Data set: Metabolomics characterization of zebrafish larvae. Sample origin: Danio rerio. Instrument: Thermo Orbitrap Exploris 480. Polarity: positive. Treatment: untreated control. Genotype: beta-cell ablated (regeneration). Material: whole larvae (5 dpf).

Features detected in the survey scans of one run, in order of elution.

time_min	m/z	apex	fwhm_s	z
9.08	312.827	9.3e4	4	-
9.08	348.785	8.1e4	6	-
9.08	650.786	7.5e4	4	-
9.09	114.066	6.5e5	29	-
9.09	74.060	2.6e5	26	-
9.11	123.920	6.2e5	7	-
9.11	121.923	3.1e5	12	-
9.11	79.990	3.0e5	12	-
9.11	125.918	1.1e5	14	-
9.11	90.526	1.1e5	6	-
9.12	136.946	4.4e5	9	-
9.12	276.868	3.5e5	9	-
9.12	221.897	1.1e5	12	-
9.12	77.927	9.3e4	7	-
9.12	112.896	7.8e4	14	-
9.13	96.068	8.3e4	9	-
9.14	109.917	6.2e5	16	-
9.14	689.772	1.9e5	12	2
9.14	596.836	1.8e5	7	-
9.14	698.772	1.7e5	6	-
9.14	83.224	1.6e5	7	-
9.14	611.808	1.2e5	8	-
9.14	278.866	1.1e5	19	-
9.14	474.897	1.1e5	6	-
9.14	785.768	1.0e5	9	-
9.14	885.729	9.7e4	7	-
9.14	208.884	7.2e4	14	-
9.17	486.838	6.1e5	5	-
9.17	500.817	6.1e5	7	-
9.17	864.714	4.9e5	4	1
9.17	695.781	4.8e5	4	-
9.17	794.751	4.6e5	5	1
9.17	708.829	4.5e5	6	-
9.17	745.769	3.4e5	5	-
9.17	584.815	3.3e5	7	-
9.17	812.762	3.3e5	7	-
9.17	488.836	3.2e5	5	-
9.17	746.768	3.2e5	4	-
9.17	214.850	3.1e5	8	-
9.17	192.907	3.0e5	5	-
9.17	305.870	3.0e5	5	-
9.17	570.780	2.8e5	7	-
9.17	738.760	2.8e5	5	-
9.17	652.744	2.7e5	11	-
9.17	806.806	2.7e5	7	-
9.17	408.806	2.7e5	7	-
9.17	744.770	2.6e5	7	-
9.17	80.534	2.5e5	5	-
9.17	892.724	2.5e5	4	1
9.17	654.744	2.4e5	5	-
9.17	792.777	2.4e5	5	-
9.17	743.786	2.1e5	5	-
9.17	697.281	2.0e5	4	-
9.17	848.698	1.9e5	6	-
9.17	334.866	1.9e5	5	-
9.17	835.743	1.8e5	5	-
9.17	693.799	1.8e5	5	1
9.17	793.765	1.8e5	6	-
9.17	768.734	1.7e5	6	-
9.17	752.720	1.7e5	8	-
9.17	742.786	1.7e5	3	-
9.17	688.774	1.7e5	7	-
9.17	511.833	1.7e5	5	-
9.17	841.761	1.7e5	3	-
9.17	662.793	1.6e5	5	-
9.17	80.756	1.6e5	5	-
9.17	300.946	1.6e5	3	-
9.17	456.791	1.5e5	6	-
9.17	670.759	1.5e5	12	-
9.17	762.765	1.5e5	3	-
9.17	446.762	1.3e5	14	-
9.17	506.783	1.3e5	7	-
9.17	490.884	1.3e5	5	-
9.17	850.697	1.3e5	12	-
9.17	788.748	1.3e5	7	-
9.17	786.756	1.3e5	11	-
9.17	696.287	1.3e5	6	-
9.17	410.804	1.2e5	14	-
9.17	413.856	1.2e5	12	-
9.17	91.421	1.2e5	4	-
9.17	834.755	1.2e5	6	-
9.17	604.760	1.2e5	14	-
9.17	805.766	1.1e5	9	-
9.17	745.275	1.1e5	3	-
9.17	717.749	1.0e5	4	-
9.17	182.964	9.7e4	22	-
9.17	107.719	9.6e4	4	-
9.17	294.880	9.5e4	6	-
9.17	178.879	9.1e4	7	-
9.17	802.755	8.9e4	5	-
9.17	840.763	8.8e4	5	-
9.17	858.751	8.7e4	6	-
9.17	280.941	8.4e4	17	-
9.17	884.733	8.1e4	6	-
9.17	508.781	7.8e4	7	-
9.17	237.926	7.7e4	5	-
9.17	861.731	7.3e4	5	-
9.18	81.045	5.5e5	31	-
9.18	696.777	5.2e5	5	1
9.18	472.804	5.0e5	8	-
9.18	862.716	4.8e5	7	-
9.18	100.063	4.1e5	9	-
9.18	315.879	4.0e5	7	-
9.18	609.810	3.7e5	7	-
9.18	99.055	3.3e5	5	-
9.18	714.784	3.2e5	4	-
9.18	83.224	2.8e5	4	-
9.18	498.859	2.3e5	9	-
9.18	319.873	2.1e5	8	-
9.18	140.082	2.1e5	9	-
9.18	72.068	1.7e5	9	-
9.18	100.039	1.6e5	7	-
9.18	586.813	1.5e5	5	-
9.18	111.079	1.3e5	10	-
9.18	404.838	1.1e5	7	-
9.18	766.780	8.3e4	4	-
9.18	113.071	7.9e4	10	-
9.18	99.068	7.6e4	9	-
9.19	598.795	6.6e5	6	1
9.19	322.874	5.4e5	7	-
9.19	334.872	4.7e5	9	-
9.19	568.784	4.6e5	4	-
9.19	518.830	3.9e5	7	-
9.19	402.840	3.6e5	9	-
9.19	306.861	3.5e5	12	-
9.19	140.936	3.4e5	8	-
9.19	432.853	3.2e5	7	-
9.19	278.943	2.9e5	16	-
9.19	206.886	2.7e5	5	-
9.19	420.852	2.7e5	7	-
9.19	392.907	2.5e5	6	-
9.19	317.923	2.3e5	7	-
9.19	502.815	2.2e5	11	-
9.19	236.900	2.0e5	7	-
9.19	376.920	1.6e5	7	-
9.19	670.852	1.6e5	5	-
9.19	737.766	1.5e5	3	-
9.19	224.898	1.5e5	9	-
9.19	388.861	1.4e5	7	-
9.19	598.833	1.2e5	11	-
9.19	329.966	1.2e5	7	-
9.19	572.877	1.0e5	8	-
9.19	307.869	1.0e5	5	-
9.19	85.040	9.7e4	9	-
9.19	691.770	9.0e4	6	-
9.19	554.768	8.5e4	16	-
9.19	320.858	8.3e4	13	-
9.19	333.884	7.3e4	5	-
9.20	124.923	6.3e5	8	-
9.20	123.920	5.7e5	8	-
9.20	787.753	1.2e5	6	-
9.22	197.103	5.3e5	3	-
9.22	196.119	3.7e5	7	-
9.22	178.109	1.2e5	8	-
9.22	202.108	1.2e5	57	-
9.22	163.098	1.0e5	4	-
9.22	176.106	8.3e4	5	-
9.22	167.093	7.7e4	14	-
9.23	117.066	8.8e4	7	-
9.23	458.789	7.2e4	10	-
9.25	111.915	8.9e4	16	-
9.26	131.904	1.6e5	21	-
9.27	750.722	2.5e5	14	1
9.27	177.879	1.4e5	12	-
9.27	96.925	1.3e5	9	-
9.27	688.774	1.3e5	3	-
9.28	136.947	4.0e5	3	-
9.28	180.872	1.8e5	8	-
9.28	136.949	1.6e5	5	-
9.28	376.930	1.3e5	7	-
9.28	500.857	9.2e4	18	-
9.30	532.825	8.4e4	15	-
9.31	278.952	2.4e5	8	1
9.32	180.966	6.7e5	9	-
9.32	174.896	6.6e5	8	-
9.32	294.929	2.3e5	15	-
9.32	530.827	1.6e5	6	-
9.32	330.819	1.5e5	6	-
9.32	274.852	1.2e5	9	-
9.32	332.817	8.6e4	4	-
9.32	309.974	7.6e4	7	-
9.32	250.808	7.5e4	11	-
9.32	348.785	7.3e4	7	-
9.34	250.153	3.6e5	10	-
9.34	117.066	8.5e4	4	-
9.35	114.066	5.6e5	4	-
9.37	78.956	1.3e5	3	-
9.38	400.882	2.2e5	8	-
9.38	356.856	2.2e5	4	-
9.38	454.833	9.3e4	10	-
9.38	358.854	8.9e4	3	-
9.38	314.845	8.0e4	3	-
9.39	318.918	6.2e5	5	1
9.39	274.910	4.9e5	4	-
9.39	156.042	4.9e5	9	1
9.39	212.197	4.5e5	12	-
9.39	496.901	3.1e5	3	1
9.39	162.899	2.9e5	4	-
9.39	104.107	1.8e5	10	-
9.39	215.079	1.7e5	8	1
9.39	438.859	1.3e5	3	-
9.39	482.885	1.3e5	3	-
9.39	594.878	1.2e5	4	-
9.39	260.894	1.1e5	3	-
9.39	276.908	9.2e4	6	-
9.39	211.194	8.6e4	10	-
9.39	206.926	8.2e4	6	-
9.39	288.889	8.1e4	4	-
9.39	326.866	7.7e4	3	-
9.41	204.928	4.9e5	6	-
9.41	78.956	3.4e5	4	-
9.41	340.881	2.8e5	4	-
9.41	196.878	2.4e5	4	-
9.41	384.908	2.0e5	4	-
9.41	158.922	1.3e5	6	-
9.41	578.904	1.1e5	5	-
9.41	298.871	8.1e4	3	-
9.42	286.931	6.8e5	6	1
9.42	258.936	4.2e5	5	-
9.42	480.927	4.0e5	6	1
9.42	466.911	1.3e5	4	-
9.42	164.992	1.3e5	8	-
9.42	422.885	1.2e5	4	-
9.42	282.897	8.8e4	3	-
9.42	504.888	8.8e4	3	-
9.42	310.892	7.9e4	4	-
9.43	324.908	3.8e5	6	1
9.43	90.977	3.5e5	2	-
9.43	368.934	3.0e5	7	1
9.43	562.930	2.1e5	8	1
9.43	406.911	1.8e5	7	-
9.43	488.914	1.2e5	6	-
9.43	548.914	7.6e4	6	-
9.44	464.953	6.8e5	7	1
9.44	450.937	2.2e5	6	-
9.44	180.904	2.1e5	18	-
9.44	246.996	8.7e4	16	-
9.45	179.093	4.0e5	10	1
9.45	140.082	1.9e5	11	-
9.45	266.923	1.4e5	6	-
9.45	163.098	9.3e4	4	-
9.45	652.920	8.6e4	8	-
9.45	244.960	7.4e4	13	-
9.46	100.063	4.8e5	4	-
9.46	628.959	2.9e5	6	1
9.46	72.068	1.5e5	10	-
9.46	532.939	1.5e5	7	-
9.46	570.917	1.3e5	5	-
9.46	644.933	1.2e5	7	-
9.46	614.943	1.1e5	7	-
9.46	726.936	9.4e4	7	-
9.46	458.924	7.8e4	10	-
9.46	137.082	7.4e4	11	-
9.47	434.963	6.8e5	9	1
9.47	612.985	6.1e5	8	1
9.47	546.956	5.0e5	6	1
9.47	516.966	4.1e5	9	1
9.47	694.988	3.7e5	5	1
9.47	554.943	3.0e5	9	1
9.47	598.969	2.7e5	5	1
9.47	636.946	2.1e5	8	-
9.47	256.941	1.8e5	11	-
9.47	680.973	1.7e5	8	-
9.47	294.918	1.6e5	6	-
9.47	710.962	1.5e5	6	-
9.47	718.949	1.4e5	5	-
9.47	784.978	1.2e5	7	-
9.47	106.951	1.1e5	12	-
9.47	762.976	1.1e5	7	-
9.47	540.926	9.5e4	10	-
9.47	858.994	9.5e4	7	-
9.47	800.953	9.0e4	7	-
9.47	844.979	8.4e4	6	-
9.47	704.933	8.2e4	6	-
9.47	103.951	7.8e4	10	-
9.47	502.950	7.2e4	10	-
9.49	538.969	5.2e5	8	1
9.49	390.937	4.6e5	10	1
9.49	582.995	4.2e5	8	1
9.49	188.954	4.2e5	11	-
9.49	620.972	3.0e5	8	-
9.49	240.967	2.9e5	8	-
9.49	472.940	2.8e5	10	-
9.49	664.999	2.7e5	7	1
9.49	278.944	2.1e5	10	-
9.49	142.948	2.1e5	13	-
9.49	212.972	2.1e5	9	-
9.49	313.025	2.0e5	10	-
9.49	360.947	1.7e5	8	-
9.49	747.001	1.7e5	7	1
9.49	87.977	1.6e5	10	-
9.49	524.953	1.6e5	8	-
9.49	344.984	1.5e5	12	-
9.49	178.059	1.3e5	15	-
9.49	606.956	1.3e5	4	-
9.49	228.946	1.3e5	7	-
9.49	91.972	1.2e5	9	-
9.49	200.041	1.2e5	12	-
9.49	526.988	1.0e5	5	-
9.49	688.960	1.0e5	8	-
9.49	575.977	1.0e5	5	-
9.49	262.907	1.0e5	14	-
9.49	516.988	9.1e4	8	-
9.49	376.921	8.6e4	12	-
9.49	792.964	8.2e4	6	-
9.49	534.976	7.6e4	5	-
9.49	622.928	7.3e4	10	-
9.49	496.959	7.2e4	8	-
9.50	679.014	5.8e5	7	1
9.50	456.966	5.7e5	8	-
9.50	761.017	2.8e5	6	1
9.50	702.975	1.9e5	7	-
9.50	246.933	1.8e5	10	-
9.50	843.020	1.7e5	7	1
9.50	776.991	1.6e5	7	-
9.50	486.977	1.1e5	8	-
9.50	829.004	9.2e4	6	-
9.50	568.976	8.8e4	5	-
9.50	146.019	8.1e4	10	-
9.50	414.955	7.8e4	8	-
9.51	567.990	7.7e4	6	-
9.52	81.045	4.8e5	65	-
9.52	128.904	1.4e5	37	-
9.53	332.952	1.6e5	10	-
9.53	442.949	1.3e5	8	-
9.53	268.915	1.2e5	9	-
9.53	328.936	1.1e5	8	-
9.53	501.996	1.0e5	8	1
9.53	322.970	1.0e5	8	-
9.53	350.918	8.8e4	8	-
9.54	164.930	4.3e5	11	-
9.54	250.949	2.9e5	6	-
9.54	149.018	2.9e5	12	-
9.54	231.022	1.8e5	12	-
9.54	247.004	1.5e5	13	-
9.54	104.989	1.5e5	4	-
9.54	187.007	1.4e5	8	-
9.54	404.973	1.2e5	8	-
9.54	146.926	9.5e4	16	-
9.54	329.008	9.3e4	10	-
9.54	395.028	7.7e4	9	-
9.55	100.063	3.5e5	3	-
9.55	140.082	2.0e5	3	-
9.55	100.039	9.5e4	62	-
9.57	77.969	7.4e4	7	-
9.58	262.982	2.0e5	13	-
9.58	180.978	1.0e5	19	-
9.58	199.105	7.3e4	11	-
9.60	156.042	3.8e5	8	1
9.61	255.098	2.7e5	8	1
9.61	87.092	2.2e5	4	-
9.64	78.956	2.3e5	8	-
9.64	123.055	1.0e5	79	-
9.70	151.109	2.1e5	17	-
9.70	94.930	1.4e5	17	-
9.71	176.875	1.1e5	13	-
9.79	156.077	6.3e5	43	-
9.89	125.090	1.0e5	27	-
9.94	265.112	2.4e5	18	-
10.02	114.066	6.2e5	59	-
10.17	118.086	3.6e5	50	-
10.27	170.146	1.6e5	10	-
10.30	74.060	2.0e5	49	-
10.31	87.092	3.5e5	41	-
10.31	103.087	2.6e5	50	-
10.31	101.071	2.5e5	48	1
10.31	72.081	1.6e5	38	-
10.31	75.055	9.5e4	50	-
10.31	128.118	9.3e4	58	-
10.31	111.092	8.8e4	204	-
10.32	95.115	1.9e5	14	-
10.32	77.091	1.8e5	14	-
10.35	179.128	3.3e5	12	-
10.46	72.081	1.8e5	11	-
10.47	87.092	3.6e5	9	1
10.47	102.055	1.2e5	50	-
10.47	119.082	1.0e5	51	-
10.49	114.066	5.3e5	11	-
10.50	95.115	2.6e5	10	-
10.56	116.071	1.7e5	3	-
10.58	130.086	7.0e5	3	-
10.58	102.091	2.5e5	3	-
10.59	81.045	4.9e5	4	-
10.59	220.647	1.2e5	6	2
10.60	133.097	6.8e5	11	1
10.60	161.128	4.0e5	10	1
10.60	227.655	1.6e5	7	2
10.60	279.686	1.1e5	10	2
10.61	185.069	7.2e4	6	-
10.62	108.105	1.4e5	10	-
10.62	191.077	1.4e5	12	1
10.62	154.130	9.2e4	9	-
10.63	137.103	4.6e5	9	-
10.63	154.124	4.5e5	10	-
10.63	399.145	3.1e5	9	1
10.63	169.095	1.4e5	8	-
10.63	200.185	8.7e4	45	-
10.63	153.120	8.1e4	9	-
10.65	114.066	5.3e5	8	-
10.65	116.071	2.1e5	18	1
